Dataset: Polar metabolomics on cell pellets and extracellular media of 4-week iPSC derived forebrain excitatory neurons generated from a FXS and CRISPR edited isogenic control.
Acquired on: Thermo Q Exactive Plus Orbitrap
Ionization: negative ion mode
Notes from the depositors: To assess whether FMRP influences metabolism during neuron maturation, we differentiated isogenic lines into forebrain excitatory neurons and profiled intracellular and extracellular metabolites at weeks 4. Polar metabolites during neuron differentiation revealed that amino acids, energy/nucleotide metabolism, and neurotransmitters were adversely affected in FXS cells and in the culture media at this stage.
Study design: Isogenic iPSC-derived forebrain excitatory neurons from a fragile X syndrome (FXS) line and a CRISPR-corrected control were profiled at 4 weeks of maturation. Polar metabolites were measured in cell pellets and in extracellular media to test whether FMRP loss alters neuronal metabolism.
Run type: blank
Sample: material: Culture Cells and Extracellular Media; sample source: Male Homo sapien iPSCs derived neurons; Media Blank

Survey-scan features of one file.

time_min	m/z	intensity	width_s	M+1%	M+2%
0.25	158.072	5.5e5	32	-	-
0.25	95.060	4.0e5	33	-	-
0.25	79.029	3.6e5	22	-	-
0.25	117.045	3.3e5	30	-	-
0.25	94.040	3.1e5	30	-	-
0.25	136.014	3.0e5	32	-	-
0.25	217.073	2.8e5	30	-	-
0.25	72.992	2.7e5	43	-	-
0.25	72.008	2.6e5	29	-	-
0.25	108.044	2.3e5	42	-	-
0.25	85.039	2.3e5	32	-	-
0.25	195.067	2.2e5	7	-	-
0.25	164.065	2.2e5	30	-	-
0.25	217.084	2.1e5	24	-	-
0.25	216.052	2.0e5	23	-	-
0.25	129.030	1.5e5	22	-	-
0.25	163.050	1.5e5	22	-	-
0.25	171.030	1.3e5	17	-	-
0.28	213.089	1.2e6	32	-	-
0.28	201.078	7.4e5	32	-	-
0.28	203.093	6.4e5	32	-	-
0.28	155.035	5.6e5	32	-	-
0.28	224.094	3.6e5	25	24	28
0.28	218.068	3.4e5	33	-	-
0.28	187.073	2.9e5	30	-	-
0.28	266.116	2.5e5	27	-	-
0.28	112.003	2.1e5	43	-	-
0.28	253.121	2.0e5	11	-	-
0.28	278.116	1.9e5	10	-	-
0.28	238.085	1.8e5	21	-	-
0.28	211.082	1.7e5	6	-	-
0.28	151.025	1.3e5	6	-	-
0.30	190.073	9.2e5	32	-	-
0.30	212.094	8.5e5	32	-	-
0.30	191.057	7.6e5	30	-	-
0.30	156.056	7.1e5	33	-	-
0.30	127.050	6.3e5	43	-	-
0.30	143.035	4.8e5	30	-	-
0.30	170.046	3.7e5	30	-	-
0.30	148.062	3.6e5	19	-	-
0.30	212.057	3.0e5	32	-	-
0.30	119.043	2.8e5	32	-	-
0.30	151.070	2.4e5	32	-	-
0.30	131.060	2.4e5	30	-	-
0.30	139.061	2.3e5	43	-	-
0.30	186.067	2.2e5	30	-	-
0.30	179.093	2.0e5	27	-	-
0.30	181.051	1.7e5	32	-	-
0.30	117.928	1.4e5	37	-	-
0.32	225.089	1.0e6	18	-	-
0.32	134.046	7.4e5	10	-	-
0.32	228.089	6.7e5	18	-	-
0.32	237.089	5.5e5	30	-	-
0.32	239.105	5.0e5	19	-	-
0.32	243.100	4.7e5	10	-	-
0.32	185.046	4.7e5	33	-	-
0.32	230.105	4.4e5	18	-	-
0.32	203.057	4.4e5	32	-	-
0.32	176.057	4.0e5	32	-	-
0.32	229.084	3.9e5	11	5	-
0.32	241.084	3.8e5	18	7	-
0.32	172.051	3.6e5	32	-	-
0.32	226.073	3.6e5	10	6	-
0.32	125.071	3.5e5	33	-	-
0.32	223.074	3.5e5	10	4	-
0.32	255.100	3.4e5	18	8	4
0.32	242.105	3.4e5	18	7	-
0.32	251.105	3.3e5	11	10	7
0.32	126.019	3.1e5	32	-	-
0.32	227.105	3.1e5	6	7	-
0.32	252.101	3.1e5	10	7	-
0.32	124.014	3.0e5	33	-	-
0.32	152.082	3.0e5	30	-	-
0.32	230.068	2.9e5	10	6	-
0.32	187.098	2.9e5	32	-	-
0.32	257.116	2.8e5	13	7	-
0.32	240.089	2.7e5	6	-	-
0.32	253.085	2.6e5	6	6	-
0.32	269.116	2.5e5	6	9	-
0.32	215.068	2.5e5	30	-	-
0.32	174.041	2.4e5	23	-	-
0.32	244.084	2.3e5	6	-	-
0.32	264.101	2.3e5	19	8	12
0.32	227.069	2.2e5	6	-	-
0.32	148.070	2.2e5	30	-	-
0.32	296.127	2.2e5	5	7	-
0.32	267.100	2.1e5	18	11	-
0.32	240.100	2.1e5	3	-	-
0.32	226.110	2.0e5	16	-	-
0.32	215.105	2.0e5	20	-	-
0.32	127.014	2.0e5	33	-	-
0.32	282.111	2.0e5	13	8	11
0.32	201.041	1.9e5	22	-	-
0.32	246.100	1.9e5	27	-	-
0.32	268.096	1.8e5	10	-	-
0.32	234.100	1.7e5	12	-	-
0.32	166.025	1.7e5	13	-	-
0.32	259.095	1.6e5	21	-	-
0.32	254.105	1.5e5	6	-	-
0.32	270.111	1.5e5	9	-	-
0.32	256.121	1.5e5	6	-	-
0.32	231.089	1.5e5	19	-	-
0.32	245.079	1.5e5	10	-	-
0.32	258.100	1.5e5	12	-	-
0.32	207.052	1.5e5	23	-	-
0.32	226.085	1.4e5	21	-	-
0.32	250.085	1.4e5	16	-	-
0.32	256.095	1.4e5	6	-	-
0.32	106.029	1.4e5	6	-	-
0.32	224.058	1.4e5	3	-	-
0.32	294.111	1.3e5	14	10	-
0.32	238.110	1.3e5	23	-	-
0.35	135.970	1.5e5	90	-	-
0.35	102.055	1.3e5	23	-	-
0.37	121.029	3.8e5	9	-	-
0.37	106.035	2.4e5	4	-	-
0.47	73.016	8.5e5	42	-	-
0.47	117.020	5.4e5	9	-	-
0.47	204.052	1.5e5	16	-	-
0.47	176.065	1.4e5	9	-	-
0.47	112.014	1.4e5	19	-	-
0.52	134.046	6.8e5	33	-	-
0.54	121.029	4.1e5	13	-	-
0.64	143.035	4.7e5	9	-	-
0.64	106.044	2.8e5	9	-	-
0.64	227.105	2.3e5	16	-	-
0.64	192.077	2.0e5	10	-	-
0.64	246.100	1.7e5	6	-	-
0.64	220.084	1.7e5	4	-	-
0.64	197.058	1.6e5	16	-	-
0.64	271.095	1.6e5	5	-	-
0.64	216.052	1.4e5	7	-	-
0.64	171.030	1.4e5	17	-	-
0.64	190.081	1.3e5	17	-	-
0.71	106.044	1.4e5	6	-	-
0.76	121.028	3.4e5	9	-	-
0.76	157.086	1.3e5	84	-	-
0.78	241.084	3.2e5	21	-	-
0.78	240.100	1.6e5	3	-	-
0.78	141.020	1.5e5	7	-	-
0.78	281.116	1.4e5	7	-	-
0.83	117.020	6.3e5	32	-	-
0.83	97.003	4.5e5	6	-	-
0.83	85.003	2.2e5	9	-	-
0.83	96.032	1.9e5	4	-	-
0.83	127.014	1.9e5	9	-	-
0.83	175.025	1.5e5	14	-	-
0.83	85.039	1.5e5	26	-	-
0.83	216.052	1.4e5	9	-	-
0.83	239.069	1.4e5	6	-	-
0.83	129.030	1.3e5	4	-	-
0.83	188.082	1.3e5	20	-	-
0.83	125.054	1.3e5	14	-	-
0.83	186.041	1.3e5	19	-	-
0.85	121.029	3.5e5	12	-	-
1.07	86.023	1.1e6	22	-	-
1.14	170.996	1.4e5	55	-	-
1.17	95.979	1.3e5	68	-	-
1.24	117.020	2.8e5	9	-	-
1.26	121.029	3.6e5	16	-	-
1.31	117.020	2.7e5	6	-	-
1.31	106.043	1.4e5	9	-	-
1.36	162.959	2.2e5	87	-	-
1.36	228.932	1.5e5	58	-	-
1.38	107.037	2.3e5	7	-	-
1.41	121.029	3.2e5	12	-	-
1.55	121.028	3.7e5	6	-	-
1.60	138.066	1.2e6	13	-	-
1.60	76.003	1.0e6	9	-	-
1.60	116.024	1.0e6	10	-	-
1.60	94.003	8.8e5	9	-	-
1.60	202.073	8.6e5	10	-	-
1.60	117.020	7.9e5	9	-	-
1.60	135.067	7.2e5	9	-	-
1.60	162.078	6.5e5	6	-	-
1.60	76.987	6.3e5	7	-	-
1.60	160.062	6.3e5	6	-	-
1.60	100.998	5.5e5	9	-	-
1.60	228.089	5.2e5	4	-	-
1.60	137.046	4.7e5	6	-	-
1.60	211.073	4.2e5	6	-	-
1.60	243.100	4.1e5	3	-	-
1.60	155.035	4.0e5	12	-	-
1.60	115.014	3.9e5	9	-	-
1.60	158.035	3.8e5	13	-	-
1.60	255.100	3.7e5	3	4	-
1.60	104.024	3.6e5	10	-	-
1.60	199.073	3.5e5	12	-	-
1.60	100.003	3.4e5	7	-	-
1.60	226.073	3.4e5	3	4	-
1.60	79.029	3.4e5	9	-	-
1.60	118.004	3.2e5	10	-	-
1.60	109.003	3.2e5	9	-	-
1.60	176.057	3.2e5	10	-	-
1.60	143.035	3.1e5	28	-	-
1.60	172.070	3.0e5	6	-	-
1.60	182.047	2.9e5	12	-	-
1.60	170.046	2.8e5	10	-	-
1.60	132.039	2.7e5	12	-	-
1.60	223.074	2.6e5	3	4	-
1.60	224.094	2.6e5	4	-	-
1.60	207.088	2.5e5	10	-	-
1.60	85.003	2.4e5	6	-	-
1.60	189.089	2.4e5	4	-	-
1.60	84.019	2.4e5	12	-	-
1.60	144.019	2.4e5	6	-	-
1.60	201.089	2.4e5	6	-	-
1.60	132.029	2.4e5	7	-	-
1.60	119.035	2.4e5	10	-	-
1.60	92.013	2.3e5	10	-	-
1.60	123.067	2.2e5	10	-	-
1.60	146.046	2.0e5	10	-	-
1.60	124.014	1.9e5	9	-	-
1.60	134.059	1.9e5	4	-	-
1.60	186.041	1.9e5	4	-	-
1.60	148.070	1.9e5	6	-	-
1.60	178.073	1.8e5	10	-	-
1.60	219.089	1.8e5	12	-	-
1.60	257.116	1.8e5	4	9	-
1.60	112.998	1.7e5	9	-	-
1.60	176.093	1.7e5	10	-	-
1.60	215.068	1.7e5	6	-	-
1.60	282.112	1.7e5	3	-	-
1.60	192.077	1.7e5	6	-	-
1.60	127.014	1.6e5	10	-	-
1.60	188.082	1.6e5	7	-	-
1.60	182.056	1.6e5	10	-	-
1.60	231.100	1.5e5	4	-	-
1.60	168.041	1.5e5	13	-	-
1.60	123.038	1.5e5	6	-	-
1.60	164.057	1.5e5	9	-	-
1.60	120.032	1.4e5	10	-	-
1.60	220.084	1.4e5	7	-	-
1.60	264.101	1.4e5	3	9	-
1.60	245.079	1.4e5	3	-	-
1.60	101.982	1.4e5	6	-	-
1.60	166.025	1.4e5	7	-	-
1.60	109.051	1.4e5	7	-	-
1.60	154.025	1.3e5	9	-	-
1.60	197.058	1.3e5	12	-	-
1.60	240.100	1.3e5	3	-	-
1.60	215.105	1.3e5	10	-	-
1.60	258.100	1.3e5	3	-	-
1.60	195.052	1.3e5	4	-	-
1.60	93.027	1.3e5	13	-	-
1.60	192.089	1.3e5	10	-	-
1.60	167.045	1.3e5	7	-	-
1.60	216.052	1.3e5	7	-	-
1.60	103.029	1.3e5	10	-	-
1.60	234.100	1.3e5	4	-	-
1.61	225.089	6.4e5	4	14	-
1.61	239.105	3.7e5	4	-	-
1.61	241.084	3.2e5	3	21	-
1.61	229.084	3.0e5	4	-	-
1.61	242.105	2.4e5	4	6	-
1.61	251.105	2.3e5	4	-	-
1.61	252.101	2.3e5	4	4	-
1.61	240.089	2.2e5	3	-	-
1.61	227.105	2.2e5	4	5	29
1.61	232.084	2.0e5	4	-	-
1.61	253.085	1.8e5	4	-	-
1.61	267.100	1.8e5	4	7	-
1.61	269.116	1.7e5	4	6	-
1.61	227.069	1.4e5	4	-	-
1.61	222.078	1.3e5	5	17	8
1.62	172.051	2.6e5	13	-	-
1.62	230.068	2.2e5	4	4	-
1.62	246.100	1.3e5	4	-	-
1.70	100.984	1.5e5	100	-	-
1.72	134.046	4.1e5	25	-	-
1.77	80.000	6.6e5	10	-	-
1.79	106.043	5.7e5	17	-	-
1.79	106.035	5.0e5	14	-	-
1.79	192.089	3.8e5	21	-	-
1.79	103.029	3.5e5	21	-	-
1.79	133.999	2.9e5	17	-	-
1.79	160.087	2.8e5	17	-	-
1.79	173.057	2.8e5	10	-	-
1.79	228.053	2.8e5	16	-	-
1.79	201.041	2.7e5	19	-	-
1.79	147.075	2.7e5	20	-	-
1.79	84.044	2.5e5	9	-	-
1.79	167.045	2.3e5	10	-	-
1.79	209.068	2.3e5	6	-	-
1.79	211.081	2.2e5	9	-	-
1.79	283.095	2.0e5	17	-	-
1.79	206.057	2.0e5	6	-	-
1.79	293.127	1.9e5	17	-	-
1.79	247.095	1.9e5	7	-	-
1.79	248.115	1.7e5	16	-	-
1.79	300.122	1.7e5	10	-	-
1.79	266.080	1.7e5	19	-	-
1.79	249.099	1.6e5	4	-	-
1.79	268.121	1.6e5	4	-	-
1.79	222.100	1.6e5	4	-	-
1.79	293.101	1.5e5	4	-	-
1.79	307.107	1.4e5	10	-	-
1.80	305.127	2.0e5	20	-	-
1.80	292.096	1.6e5	9	-	-
1.82	296.127	4.3e5	8	-	-
1.82	294.111	4.1e5	17	-	-
1.82	139.061	3.7e5	19	-	-
1.82	188.065	3.7e5	23	-	-
1.82	256.095	3.3e5	16	-	-
1.82	198.042	3.1e5	17	-	-
1.82	214.092	3.1e5	13	-	-
1.82	163.050	3.0e5	19	-	-
1.82	145.039	2.9e5	7	-	-
1.82	148.087	2.7e5	33	-	-
1.82	217.109	2.6e5	13	-	-
1.82	204.077	2.5e5	7	-	-
1.82	260.116	2.5e5	9	-	-
1.82	254.080	2.4e5	6	-	-
1.82	256.121	2.4e5	10	-	-
1.82	238.110	2.3e5	13	-	-
1.82	224.069	2.2e5	6	-	-
1.82	150.049	2.2e5	6	-	-
1.82	225.078	2.2e5	9	-	-
1.82	252.089	2.1e5	16	-	-
1.82	290.116	2.0e5	19	-	-
1.82	269.080	1.9e5	17	-	-
1.82	258.111	1.9e5	10	-	-
1.82	291.112	1.8e5	13	-	-
1.82	225.053	1.8e5	4	-	-
1.82	309.122	1.8e5	9	-	-
1.82	251.069	1.8e5	9	-	-
1.82	284.091	1.8e5	9	-	-
1.82	323.138	1.7e5	19	-	-
1.82	279.112	1.7e5	10	-	-
1.82	270.100	1.7e5	11	-	-
1.82	261.111	1.7e5	7	-	-
1.82	321.122	1.7e5	14	-	-
1.82	266.105	1.7e5	4	-	-
1.82	277.096	1.7e5	4	-	-
1.82	324.122	1.7e5	4	-	-
1.82	278.080	1.7e5	4	-	-
1.82	254.069	1.7e5	4	-	-
1.82	310.106	1.5e5	17	-	-
1.82	244.095	1.5e5	7	-	-
1.82	253.096	1.5e5	4	-	-
1.84	215.105	4.2e5	17	-	-
1.84	121.998	3.5e5	10	-	-
1.84	122.024	3.4e5	21	-	-
1.84	190.081	3.3e5	14	-	-
1.84	137.058	3.3e5	17	-	-
1.84	185.057	2.8e5	16	-	-
1.84	161.054	2.7e5	9	-	-
1.84	297.111	2.5e5	4	-	-
1.84	217.092	2.4e5	7	-	-
1.84	273.111	2.3e5	21	-	-
1.84	147.043	2.0e5	6	-	-
1.84	228.100	1.8e5	14	-	-
1.84	236.078	1.8e5	7	-	-
1.84	268.132	1.7e5	9	-	-
1.84	242.080	1.6e5	6	-	-
1.84	255.137	1.6e5	4	-	-
1.84	244.048	1.4e5	6	-	-
1.84	240.053	1.4e5	4	-	-
1.84	231.052	1.4e5	4	-	-
1.84	274.095	1.4e5	4	-	-
1.87	151.061	1.2e6	120	-	-
1.87	237.089	1.2e6	17	19	-
1.87	148.070	4.4e5	19	-	-
1.87	131.060	4.4e5	17	-	-
1.87	199.098	4.0e5	16	-	-
1.87	179.093	3.9e5	21	-	-
1.87	109.051	3.5e5	19	-	-
1.87	205.109	3.4e5	14	-	-
1.87	173.065	3.3e5	6	-	-
1.87	85.039	3.3e5	9	-	-
1.87	207.052	3.1e5	19	-	-
1.87	188.046	3.1e5	17	-	-
1.87	120.043	3.0e5	11	-	-
1.87	178.081	3.0e5	20	-	-
1.87	203.068	2.9e5	14	-	-
1.87	124.039	2.8e5	14	-	-
1.87	202.109	2.7e5	11	-	-
1.87	192.052	2.6e5	17	-	-
1.87	197.046	2.5e5	10	-	-
1.87	165.030	2.4e5	11	-	-
1.87	142.050	2.3e5	9	-	-
1.87	229.121	2.0e5	6	-	-
1.87	262.095	1.8e5	7	-	-
1.87	242.116	1.8e5	9	-	-
1.89	163.069	4.0e5	19	-	-
1.89	245.116	2.7e5	17	-	-
1.89	309.175	2.7e5	7	-	-
1.89	122.043	2.1e5	6	-	-
1.89	326.188	2.1e5	10	-	-
1.89	298.106	1.6e5	19	-	-
1.89	262.085	1.5e5	11	-	-
1.91	279.164	3.5e5	9	10	-
1.91	156.041	3.0e5	9	-	-
1.91	353.201	2.1e5	7	-	-
1.91	128.932	1.8e5	6	-	-
1.91	313.079	1.3e5	9	-	-
1.94	165.041	8.2e5	19	-	-
1.94	84.044	2.8e5	16	-	-
1.94	211.062	2.7e5	11	-	-
1.94	233.104	2.3e5	19	-	-
